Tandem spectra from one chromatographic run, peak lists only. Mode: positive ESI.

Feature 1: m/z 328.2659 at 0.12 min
75.0260:46 117.0722:100 286.2162:22 328.2668:82

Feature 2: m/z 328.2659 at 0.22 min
75.0255:38 117.0728:100 286.2198:22 328.2680:54

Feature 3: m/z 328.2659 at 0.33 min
75.0251:39 117.0730:100 214.9174:2 286.2180:17 328.2655:59

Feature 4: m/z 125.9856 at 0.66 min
40.9688:35 84.9371:11 84.9589:100 96.9345:7 108.9633:3

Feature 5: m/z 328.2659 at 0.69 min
75.0256:27 117.0725:100 286.2195:22 328.2659:79

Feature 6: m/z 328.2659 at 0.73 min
75.0256:51 117.0727:100 286.2205:34 328.2663:93

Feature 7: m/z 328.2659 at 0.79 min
75.0255:36 117.0730:100 118.0729:8 286.2192:23 328.2664:65

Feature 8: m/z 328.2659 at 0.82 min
75.0255:71 117.0723:100 286.2182:34 286.9265:2 328.2663:83

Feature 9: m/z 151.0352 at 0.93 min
66.0184:45 68.9823:34 110.0086:100

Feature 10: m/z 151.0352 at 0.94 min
66.0184:41 68.9822:32 110.0086:100

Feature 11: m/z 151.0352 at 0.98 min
66.0184:42 68.9821:32 110.0085:100

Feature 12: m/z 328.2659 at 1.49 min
75.0251:29 117.0736:100 127.0379:6 264.1211:6 282.1340:6 286.2191:46 292.1194:11 310.1264:46 311.1211:6 328.2661:68

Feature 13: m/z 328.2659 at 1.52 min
75.0255:43 117.0734:100 146.0483:5 173.0881:5 178.0859:9 286.2188:45 292.1190:7 310.1284:51 311.1320:9 328.2664:100

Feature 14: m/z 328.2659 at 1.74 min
72.0552:4 75.0250:67 84.0431:4 98.0588:5 116.0702:12 117.0727:100 196.9961:5 286.2160:31 298.1035:4 328.2655:75

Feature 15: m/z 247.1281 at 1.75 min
70.0279:30 74.0224:5 84.0454:9 86.0960:100 100.0747:30 132.1017:66 148.0598:13 201.1223:100 230.0457:6 247.1301:75

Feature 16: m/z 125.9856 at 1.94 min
40.9689:77 43.0176:8 69.9325:7 84.9362:7 84.9590:100

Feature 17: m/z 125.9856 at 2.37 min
40.9686:100

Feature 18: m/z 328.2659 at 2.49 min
75.0255:71 86.0960:11 117.0732:99 126.0894:11 169.1319:4 195.1436:5 210.9900:8 286.2169:40 286.2816:4 328.2660:100

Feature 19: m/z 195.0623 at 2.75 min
109.0674:7 177.0409:22 177.0710:1 177.1032:32 195.0642:100

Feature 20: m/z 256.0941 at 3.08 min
113.1152:5 141.9138:10 164.0734:4 170.9258:3 180.1333:4 181.1320:10 210.1508:19 214.9126:13 239.1466:3 256.0957:100

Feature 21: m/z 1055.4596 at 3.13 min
195.0751:3 307.1219:6 436.1612:3 487.1962:7 573.2593:3 591.2670:23 724.1556:4 771.3273:19 772.3270:3 1055.4602:100

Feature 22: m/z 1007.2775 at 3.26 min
939.2916:8 940.2853:1 943.2866:2 944.2982:10 945.2880:2 961.2729:10 962.2587:1 1001.3582:1 1002.5616:1 1007.2787:100

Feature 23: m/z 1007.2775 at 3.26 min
625.1171:3 939.2917:100 940.2925:13 943.2898:2 944.2979:13 945.3065:2 961.2750:26 962.2788:2 1007.2737:5

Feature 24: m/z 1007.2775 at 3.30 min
358.3060:1 487.3115:2 799.4388:10 939.2938:4 944.2940:6 944.9647:2 945.7405:1 961.2471:1 962.2760:2 1007.2784:100

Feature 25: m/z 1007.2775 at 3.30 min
272.0456:1 625.1254:1 698.2486:5 939.2868:10 942.2892:2 944.3011:8 961.2723:10 962.2653:1 1000.8987:1 1007.2802:100

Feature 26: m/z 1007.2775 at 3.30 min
737.1783:3 849.2331:6 895.3071:3 939.2923:100 940.2936:12 944.2927:10 961.1828:3 961.2726:37 962.2688:5 1007.2727:6

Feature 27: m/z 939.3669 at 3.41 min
922.3384:100 923.3658:10 924.3361:5

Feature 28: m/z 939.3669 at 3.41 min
729.0476:16 847.8949:16 891.2863:22 917.0718:8 922.3387:100 922.7849:8 923.0893:13 923.3423:37 930.7180:23 939.3549:7

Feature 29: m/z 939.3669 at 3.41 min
166.1250:50 187.1111:60 295.0921:49 371.0117:54 466.1227:42 638.2059:80 651.8561:54 738.2488:43 904.3365:46 922.3488:100

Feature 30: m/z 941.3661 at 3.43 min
223.1422:12 279.0772:8 285.1486:10 622.1946:67 623.1925:26 640.2068:93 812.2805:22 906.3286:100 907.3185:12 924.3340:56

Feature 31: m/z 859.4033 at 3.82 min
180.0639:4 269.1509:7 291.1324:7 307.1273:32 315.1631:4 574.2545:4 575.2673:46 591.2624:21 842.4049:4 859.4050:100

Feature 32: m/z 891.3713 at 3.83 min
193.0289:3 270.0754:5 323.1023:17 419.1454:4 433.1711:4 435.1448:10 495.1830:5 547.2078:4 607.2352:39 891.3734:100

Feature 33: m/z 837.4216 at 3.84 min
173.0923:5 267.1351:7 269.1501:6 285.1422:6 551.2601:4 553.2868:24 569.2807:13 665.3326:7 725.3688:20 837.4251:100

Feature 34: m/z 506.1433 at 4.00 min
91.0529:7 107.0488:74 148.0740:14 150.0908:100 232.0950:7 245.0785:7 283.0580:7 301.0686:7 328.1163:12 356.1116:10

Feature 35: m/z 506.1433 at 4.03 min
107.0490:76 119.0495:8 148.0754:15 150.0906:100 227.0723:8 232.0979:9 272.1248:8 301.0703:12 328.1165:19 356.1133:9

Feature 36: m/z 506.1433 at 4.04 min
91.0537:7 107.0489:68 121.0645:9 149.0813:7 150.0907:100 151.0396:7 272.1248:10 301.0687:10 328.1167:11 356.1148:8

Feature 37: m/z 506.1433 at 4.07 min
150.0906:24 177.1678:3 328.1234:1 356.1128:13 431.1082:2 462.1522:4 488.1281:2 503.3640:1 503.6653:1 506.1433:100

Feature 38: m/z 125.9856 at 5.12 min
40.9690:73 84.9594:100 98.0314:12

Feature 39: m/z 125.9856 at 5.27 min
40.9688:91 84.2778:6 84.9104:12 84.9591:100 85.2275:4 85.4367:12 85.4606:6

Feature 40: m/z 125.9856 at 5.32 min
40.9688:53 70.9583:11 84.9588:100 85.0109:2

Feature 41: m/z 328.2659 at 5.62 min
75.0254:65 98.9850:3 117.0728:100 286.2190:35 328.2673:69

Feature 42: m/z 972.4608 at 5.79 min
199.1109:3 227.1068:6 234.1111:10 245.1181:15 338.1366:2 416.2210:2 442.1991:3 460.2091:20 478.2222:100 479.2255:5

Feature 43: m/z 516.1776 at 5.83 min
223.1471:11 255.0945:16 256.0948:25 265.0544:8 272.0660:4 314.0714:6 362.1432:8 376.1456:4 516.1823:100

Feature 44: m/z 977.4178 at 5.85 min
500.2047:100 501.2164:4 977.4141:39

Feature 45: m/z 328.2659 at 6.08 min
75.0261:40 76.0251:5 117.0732:100 286.2180:23 328.2655:84

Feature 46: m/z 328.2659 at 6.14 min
75.0254:30 117.0724:100 286.2218:24 328.2673:88

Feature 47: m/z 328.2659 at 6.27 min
75.0258:65 117.0730:96 286.2202:34 328.2664:100

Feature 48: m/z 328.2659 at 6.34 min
75.0255:24 98.9843:100 117.0723:41 174.9916:69 175.9948:9 176.9886:34 250.9993:11 252.9968:17 286.2199:15 328.2667:31

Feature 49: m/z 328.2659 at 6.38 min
75.0252:8 98.9840:100 117.0718:14 174.9920:56 175.9960:5 176.9888:29 250.9996:15 252.0033:5 252.9968:21 328.2668:10

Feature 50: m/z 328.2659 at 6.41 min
75.0256:11 98.9841:100 117.0729:16 174.9917:53 175.9963:4 176.9888:26 250.9995:10 252.9964:23 286.2188:4 328.2667:13

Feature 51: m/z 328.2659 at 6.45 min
75.0251:11 98.9841:100 117.0730:25 174.9913:54 175.9959:5 176.9884:21 251.0000:6 252.9963:15 286.2195:9 328.2658:27

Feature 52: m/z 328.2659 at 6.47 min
75.0252:22 98.9841:100 117.0730:44 174.9919:61 176.9885:21 250.9991:11 252.0022:7 252.9962:19 286.2182:12 328.2666:33

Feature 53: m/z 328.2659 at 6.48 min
75.0254:45 98.9841:100 117.0730:6 174.9902:3 286.2188:11

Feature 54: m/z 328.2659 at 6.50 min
75.0254:18 98.9845:100 117.0731:56 174.9911:40 176.9886:17 250.9985:9 252.0028:4 252.9958:20 286.2209:12 328.2665:46

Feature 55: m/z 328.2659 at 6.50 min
75.0255:56 98.9842:100 117.0726:13 174.9921:4 242.2282:3 286.2184:10

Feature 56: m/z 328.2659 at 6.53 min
75.0254:44 98.9840:61 117.0735:100 174.9908:51 175.9918:7 176.9883:25 250.9975:10 252.9942:20 286.2198:22 328.2666:84

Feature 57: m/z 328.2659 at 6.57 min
75.0260:61 98.9841:100 100.9860:8 117.0729:85 174.9911:39 176.9883:30 250.9991:11 252.9954:25 286.2206:21 328.2647:67

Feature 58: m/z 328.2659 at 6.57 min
57.0690:3 75.0254:100 98.9841:85 99.9883:2 117.0733:29 147.0449:2 174.9893:2 204.8894:2 242.2284:7 286.2191:20

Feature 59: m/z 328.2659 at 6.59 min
75.0254:49 98.9845:49 117.0729:100 174.9929:29 176.9884:10 250.9989:3 252.0074:3 253.0015:3 286.2195:12 328.2661:62

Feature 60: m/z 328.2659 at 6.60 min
57.0700:2 71.0854:2 75.0254:100 98.9837:74 117.0718:16 118.0299:2 176.9885:3 242.2233:4 286.2194:19

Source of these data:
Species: Penicillium atrosanguineum
MS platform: 6545 Q-TOF LC/MS
Preparation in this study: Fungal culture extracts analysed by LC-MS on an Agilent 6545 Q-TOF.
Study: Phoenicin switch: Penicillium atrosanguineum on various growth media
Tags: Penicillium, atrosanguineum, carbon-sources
